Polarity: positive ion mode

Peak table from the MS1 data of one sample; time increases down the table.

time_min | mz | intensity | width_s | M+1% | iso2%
14.21 | 599.364 | 7.1e0 | 4 | - | -
14.21 | 287.906 | 1.2e1 | 5 | - | -
14.22 | 186.986 | 9.4e1 | 11 | - | -
14.22 | 498.496 | 1.6e1 | 3 | - | -
14.23 | 158.962 | 3.4e1 | 5 | - | -
14.23 | 539.546 | 2.0e1 | 4 | - | -
14.23 | 114.017 | 1.6e1 | 10 | - | -
14.23 | 100.012 | 1.5e1 | 4 | - | -
14.23 | 469.464 | 1.1e1 | 5 | - | -
14.24 | 711.478 | 6.1e1 | 3 | - | -
14.24 | 494.472 | 2.5e1 | 3 | - | -
14.25 | 100.018 | 2.6e1 | 7 | - | -
14.26 | 112.524 | 5.6e1 | 5 | - | -
14.26 | 113.965 | 1.3e1 | 9 | - | -
14.27 | 733.459 | 9.9e1 | 5 | - | -
14.27 | 113.020 | 5.6e1 | 14 | - | -
14.27 | 578.598 | 2.9e1 | 3 | - | -
14.27 | 504.444 | 2.5e1 | 4 | - | -
14.27 | 534.495 | 2.1e1 | 4 | - | -
14.27 | 110.019 | 5.2e1 | 4 | - | -
14.28 | 711.467 | 4.6e1 | 3 | - | -
14.28 | 707.571 | 1.0e1 | 5 | - | -
14.29 | 468.449 | 2.9e1 | 5 | - | -
14.29 | 488.354 | 1.4e1 | 4 | - | -
14.30 | 101.074 | 4.9e1 | 12 | - | -
14.30 | 101.010 | 1.1e1 | 10 | - | -
14.30 | 115.970 | 9.1e0 | 3 | - | -
14.31 | 604.605 | 2.3e1 | 4 | - | -
14.32 | 519.475 | 1.3e1 | 6 | - | -
14.32 | 542.557 | 1.2e1 | 4 | - | -
14.33 | 548.488 | 1.5e1 | 7 | - | -
14.33 | 341.260 | 9.1e0 | 4 | - | -
14.34 | 144.991 | 2.7e1 | 4 | - | -
14.34 | 493.444 | 1.3e1 | 6 | - | -
14.35 | 111.525 | 9.2e1 | 26 | - | -
14.35 | 140.997 | 5.9e1 | 11 | - | -
14.35 | 112.523 | 5.1e1 | 4 | - | -
14.36 | 550.599 | 1.7e1 | 4 | - | -
14.36 | 165.981 | 1.5e1 | 4 | - | -
14.37 | 139.991 | 5.1e1 | 6 | - | -
14.37 | 313.911 | 2.3e1 | 3 | - | -
14.37 | 291.902 | 1.6e1 | 3 | - | -
14.37 | 140.961 | 1.2e1 | 3 | - | -
14.38 | 567.603 | 1.9e1 | 5 | - | -
14.38 | 497.501 | 1.2e1 | 4 | - | -
14.39 | 438.393 | 2.0e1 | 5 | - | -
14.39 | 188.975 | 1.5e1 | 4 | - | -
14.40 | 597.629 | 2.2e1 | 3 | - | -
14.40 | 547.490 | 1.3e1 | 5 | - | -
14.40 | 586.549 | 1.2e1 | 4 | - | -
14.40 | 607.581 | 1.1e1 | 5 | - | -
14.40 | 444.387 | 1.0e1 | 3 | - | -
14.42 | 143.963 | 7.2e1 | 8 | - | -
14.42 | 110.025 | 4.8e1 | 9 | - | -
14.42 | 530.485 | 2.1e1 | 4 | - | -
14.42 | 702.671 | 1.2e1 | 5 | - | -
14.43 | 141.955 | 2.7e1 | 5 | - | -
14.43 | 100.016 | 2.4e1 | 3 | - | -
14.43 | 591.566 | 2.6e1 | 3 | - | -
14.43 | 481.464 | 1.5e1 | 3 | - | -
14.43 | 187.979 | 1.1e1 | 4 | - | -
14.44 | 562.531 | 2.9e1 | 5 | - | -
14.46 | 548.522 | 3.2e1 | 9 | - | -
14.46 | 622.595 | 2.1e1 | 5 | - | -
14.46 | 493.463 | 1.7e1 | 3 | - | -
14.46 | 499.521 | 6.7e0 | 6 | - | -
14.48 | 243.893 | 4.1e1 | 5 | - | -
14.48 | 141.961 | 3.7e1 | 5 | - | -
14.48 | 564.555 | 3.7e1 | 7 | - | -
14.48 | 580.592 | 3.3e1 | 5 | - | -
14.48 | 649.679 | 1.9e1 | 5 | - | -
14.49 | 243.901 | 4.1e1 | 4 | - | -
14.49 | 478.440 | 3.7e1 | 6 | - | -
14.49 | 101.011 | 1.7e1 | 6 | - | -
14.49 | 113.022 | 5.0e1 | 5 | - | -
14.49 | 597.635 | 1.5e1 | 5 | - | -
14.49 | 568.645 | 1.2e1 | 4 | - | -
14.50 | 622.630 | 3.3e1 | 6 | - | -
14.50 | 635.645 | 2.0e1 | 4 | - | -
14.50 | 617.587 | 1.7e1 | 4 | - | -
14.50 | 101.509 | 1.3e1 | 7 | - | -
14.51 | 588.557 | 2.8e1 | 5 | - | -
14.51 | 286.902 | 1.8e1 | 5 | - | -
14.52 | 112.523 | 4.3e1 | 4 | - | -
14.52 | 569.578 | 1.3e1 | 4 | - | -
14.52 | 186.007 | 1.1e1 | 4 | - | -
14.53 | 110.021 | 4.7e1 | 21 | - | -
14.54 | 482.467 | 3.6e1 | 7 | - | -
14.54 | 114.014 | 9.1e0 | 5 | - | -
14.54 | 618.619 | 2.3e1 | 4 | - | -
14.55 | 145.961 | 3.2e1 | 7 | - | -
14.55 | 616.585 | 3.0e1 | 3 | - | -
14.56 | 224.990 | 2.8e1 | 4 | - | -
14.57 | 598.650 | 1.4e1 | 4 | - | -
14.58 | 578.575 | 4.7e1 | 3 | - | -
14.58 | 512.524 | 2.6e1 | 4 | - | -
14.58 | 100.008 | 1.4e1 | 6 | - | -
14.59 | 480.461 | 5.1e1 | 7 | - | -
14.60 | 243.885 | 3.8e1 | 4 | - | -
14.60 | 704.743 | 1.4e1 | 5 | - | -
14.61 | 566.572 | 5.8e1 | 5 | - | -
14.61 | 616.544 | 2.0e1 | 5 | - | -
14.61 | 142.002 | 1.9e1 | 4 | - | -
14.61 | 100.023 | 1.2e1 | 6 | - | -
14.62 | 140.996 | 4.1e1 | 4 | - | -
14.63 | 646.632 | 3.1e1 | 3 | - | -
14.63 | 114.022 | 1.9e1 | 5 | - | -
14.64 | 185.986 | 1.7e1 | 3 | - | -
14.65 | 101.012 | 1.2e1 | 6 | - | -
14.65 | 600.559 | 2.6e1 | 5 | - | -
14.66 | 637.312 | 6.4e1 | 4 | - | -
14.66 | 620.628 | 4.9e1 | 7 | - | -
14.66 | 636.653 | 2.9e1 | 6 | - | -
14.67 | 139.993 | 6.3e1 | 17 | - | -
14.67 | 580.592 | 5.2e1 | 5 | - | -
14.67 | 532.501 | 4.6e1 | 5 | - | -
14.68 | 502.447 | 2.2e1 | 5 | - | -
14.69 | 734.658 | 1.0e1 | 2 | - | -
14.70 | 494.485 | 6.8e1 | 3 | - | -
14.70 | 604.569 | 3.2e1 | 6 | - | -
14.70 | 621.606 | 2.1e1 | 4 | - | -
14.71 | 144.986 | 2.8e1 | 11 | - | -
14.71 | 619.615 | 2.1e1 | 7 | - | -
14.71 | 588.543 | 3.8e1 | 7 | - | -
14.71 | 112.518 | 3.5e1 | 4 | - | -
14.72 | 660.633 | 2.6e1 | 5 | - | -
14.72 | 626.641 | 2.1e1 | 5 | - | -
14.72 | 516.424 | 1.9e1 | 5 | - | -
14.73 | 186.983 | 8.6e1 | 11 | - | -
14.73 | 284.917 | 5.1e1 | 5 | - | -
14.73 | 113.018 | 4.8e1 | 3 | - | -
14.74 | 648.623 | 4.3e1 | 5 | - | -
14.74 | 493.494 | 1.3e1 | 5 | - | -
14.75 | 111.527 | 9.1e1 | 4 | - | -
14.75 | 596.602 | 4.4e1 | 4 | - | -
14.75 | 586.543 | 3.9e1 | 4 | - | -
14.75 | 100.014 | 2.3e1 | 8 | - | -
14.76 | 568.582 | 6.7e1 | 6 | - | -
14.76 | 590.596 | 5.6e1 | 5 | - | -
14.76 | 555.576 | 2.4e1 | 3 | - | -
14.76 | 577.623 | 1.7e1 | 5 | - | -
14.76 | 137.973 | 8.9e0 | 4 | - | -
14.77 | 494.489 | 6.3e1 | 6 | - | -
14.77 | 523.506 | 2.7e1 | 4 | - | -
14.77 | 641.562 | 1.2e1 | 4 | - | -
14.77 | 146.974 | 1.1e1 | 4 | - | -
14.78 | 582.588 | 4.8e1 | 3 | - | -
14.78 | 565.551 | 3.5e1 | 6 | - | -
14.79 | 100.515 | 7.5e1 | 4 | - | -
14.79 | 608.612 | 6.9e1 | 8 | - | -
14.79 | 688.677 | 2.7e1 | 4 | - | -
14.79 | 545.479 | 2.4e1 | 4 | - | -
14.79 | 114.025 | 1.2e1 | 5 | - | -
14.80 | 674.657 | 3.5e1 | 3 | - | -
14.80 | 625.608 | 2.0e1 | 3 | - | -
14.80 | 101.508 | 8.8e0 | 4 | - | -
14.81 | 620.621 | 5.5e1 | 5 | - | -
14.81 | 567.587 | 2.9e1 | 4 | - | -
14.81 | 623.623 | 2.7e1 | 4 | - | -
14.81 | 632.579 | 2.9e1 | 3 | - | -
14.81 | 525.586 | 1.3e1 | 4 | - | -
14.82 | 510.516 | 6.9e1 | 6 | - | -
14.82 | 436.385 | 1.0e1 | 4 | - | -
14.84 | 494.468 | 6.3e1 | 5 | - | -
14.84 | 112.522 | 6.2e1 | 8 | - | -
14.84 | 595.561 | 2.4e1 | 2 | - | -
14.85 | 468.462 | 5.0e1 | 4 | - | -
14.85 | 516.447 | 2.5e1 | 5 | - | -
14.86 | 617.583 | 3.0e1 | 9 | - | -
14.87 | 560.525 | 5.4e1 | 4 | - | -
14.87 | 620.593 | 4.9e1 | 5 | - | -
14.87 | 679.693 | 2.3e1 | 6 | - | -
14.87 | 545.513 | 1.7e1 | 4 | - | -
14.87 | 111.522 | 9.5e1 | 14 | - | -
14.87 | 564.549 | 7.8e1 | 6 | - | -
14.89 | 284.918 | 5.4e1 | 5 | - | -
14.89 | 656.621 | 3.1e1 | 3 | - | -
14.90 | 592.592 | 7.2e1 | 4 | - | -
14.90 | 604.578 | 6.5e1 | 10 | - | -
14.90 | 525.515 | 2.5e1 | 5 | - | -
14.91 | 542.531 | 4.3e1 | 6 | - | -
14.91 | 468.448 | 3.8e1 | 6 | - | -
14.92 | 552.565 | 7.7e1 | 4 | - | -
14.92 | 140.998 | 6.0e1 | 4 | - | -
14.92 | 588.561 | 4.7e1 | 4 | - | -
14.92 | 672.731 | 1.8e1 | 4 | - | -
14.92 | 113.521 | 1.4e1 | 5 | - | -
14.92 | 494.481 | 8.9e1 | 4 | - | -
14.93 | 617.608 | 2.9e1 | 3 | - | -
14.93 | 302.918 | 2.5e1 | 7 | - | -
14.94 | 520.495 | 7.9e1 | 23 | - | -
14.94 | 634.634 | 5.5e1 | 8 | - | -
14.94 | 649.641 | 2.0e1 | 3 | - | -
14.94 | 502.450 | 1.9e1 | 4 | - | -
14.95 | 608.631 | 8.7e1 | 11 | - | -
14.95 | 285.918 | 1.5e1 | 3 | - | -
14.96 | 554.569 | 6.9e1 | 4 | - | -
14.96 | 663.656 | 3.0e1 | 5 | - | -
14.97 | 566.560 | 9.5e1 | 4 | - | -
14.97 | 509.497 | 4.1e1 | 4 | - | -
